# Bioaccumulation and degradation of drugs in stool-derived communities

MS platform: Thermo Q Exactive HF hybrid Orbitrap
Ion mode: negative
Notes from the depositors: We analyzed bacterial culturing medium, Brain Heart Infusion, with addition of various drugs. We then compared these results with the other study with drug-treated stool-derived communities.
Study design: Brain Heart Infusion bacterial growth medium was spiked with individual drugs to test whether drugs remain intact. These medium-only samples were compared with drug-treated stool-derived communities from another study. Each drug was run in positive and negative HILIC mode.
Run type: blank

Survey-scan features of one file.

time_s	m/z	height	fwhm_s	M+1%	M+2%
216	148.9384	3.4e4	4	-	-
216	296.8199	2.8e4	10	-	-
216	314.8739	2.3e4	3	-	-
216	335.0334	2.1e4	3	-	-
216	330.9377	2.3e4	4	-	-
216	293.1763	2.2e4	2	-	-
216	164.0340	2.1e4	4	-	-
216	121.9038	2.1e4	13	-	-
217	172.8673	2.9e4	1	-	-
217	92.9281	2.8e4	4	-	-
217	277.9065	2.5e4	12	-	-
217	598.5169	2.3e4	7	-	-
217	215.0093	2.2e4	12	-	-
217	292.9447	2.1e4	12	-	-
217	114.9332	2.2e5	21	-	-
217	215.9140	2.9e4	6	-	-
217	143.9149	2.6e4	17	-	-
217	396.8910	2.2e4	6	-	-
217	124.1211	2.2e4	4	-	-
217	200.8508	2.6e4	9	-	-
217	292.8963	2.3e4	5	-	-
217	149.0464	2.2e4	2	-	-
218	286.8412	2.8e4	12	-	-
218	126.8802	2.7e4	5	-	-
218	124.9543	2.7e4	3	-	-
218	271.0213	2.4e4	3	-	-
218	256.9206	2.4e4	4	-	-
218	303.0278	2.2e4	4	-	-
218	257.8464	2.7e4	12	-	-
218	185.9109	2.5e4	3	-	-
218	68.0132	2.4e4	11	-	-
219	581.5267	3.4e4	11	-	-
219	103.9194	2.3e4	5	-	-
219	269.0059	2.2e4	2	-	-
219	194.9239	9.3e4	22	-	-
219	116.9511	8.7e4	6	-	-
219	197.9090	3.0e4	8	-	-
219	196.9213	2.7e4	5	-	-
219	190.9760	2.7e4	5	-	-
219	330.9376	2.4e4	3	-	-
219	151.0506	2.3e4	3	-	-
219	186.1131	2.1e4	8	-	-
219	140.9853	8.8e4	2	-	-
219	61.9964	3.0e4	20	-	-
219	169.0865	2.5e4	8	-	-
219	175.9241	2.5e4	5	-	-
219	119.0243	2.4e4	14	-	-
219	146.9977	2.3e4	35	-	-
219	185.0062	2.2e4	2	-	-
220	126.0189	2.4e4	5	-	-
220	191.0133	2.6e4	2	-	-
220	247.0008	2.4e4	8	-	-
220	116.9041	8.4e4	1	-	-
220	176.8837	3.0e4	10	-	-
220	112.0396	2.4e4	10	-	-
220	127.0393	2.4e4	31	-	-
220	227.1399	2.3e4	3	-	-
220	173.9300	2.1e4	3	-	-
220	275.9061	7.2e4	34	-	-
220	123.0192	2.4e4	2	-	-
221	129.9750	2.2e5	42	-	-
221	178.9029	2.5e4	12	-	-
221	270.9604	2.1e4	8	-	-
221	115.9434	3.9e4	4	-	-
221	301.0117	2.8e4	23	-	-
221	116.9518	7.0e4	3	-	-
221	164.0337	3.0e4	3	-	-
221	103.0028	2.4e4	3	-	-
222	140.9853	1.0e5	1	-	-
222	116.9053	7.7e4	3	-	-
222	130.0603	3.4e4	3	-	-
222	215.9139	2.5e4	4	-	-
222	137.8911	2.3e4	13	-	-
222	148.9695	2.6e4	5	-	-
222	351.0283	2.3e4	3	-	-
222	626.5483	3.0e4	4	-	-
222	198.9662	2.9e4	4	-	-
222	72.9922	2.9e4	7	-	-
222	143.0707	2.6e4	12	-	-
222	171.0657	2.5e4	32	-	-
222	363.0287	2.2e4	3	-	-
222	163.0143	2.1e4	15	-	-
223	144.9911	7.7e4	20	-	-
223	273.0170	5.2e4	10	-	-
223	265.9507	2.6e4	15	-	-
223	383.0150	2.2e4	4	-	-
223	146.0242	2.2e4	3	-	-
223	143.9149	2.2e4	6	-	-
223	145.0863	2.3e4	4	-	-
223	126.8803	2.2e4	4	-	-
223	146.9980	2.1e4	5	-	-
224	236.8702	2.4e4	6	-	-
224	222.9997	2.3e4	4	-	-
224	403.0214	2.2e4	5	-	-
224	253.9036	2.1e4	2	-	-
225	140.9853	1.2e5	2	-	-
225	170.0453	2.5e4	4	-	-
225	351.0087	2.6e4	10	-	-
225	226.9089	2.4e4	2	-	-
226	112.9623	1.8e5	4	-	-
226	299.9192	2.0e5	25	-	-
227	140.9853	1.1e5	2	-	-
227	113.0074	1.7e5	3	-	-
227	112.9639	1.6e5	1	-	-
227	135.9702	8.1e4	10	-	-
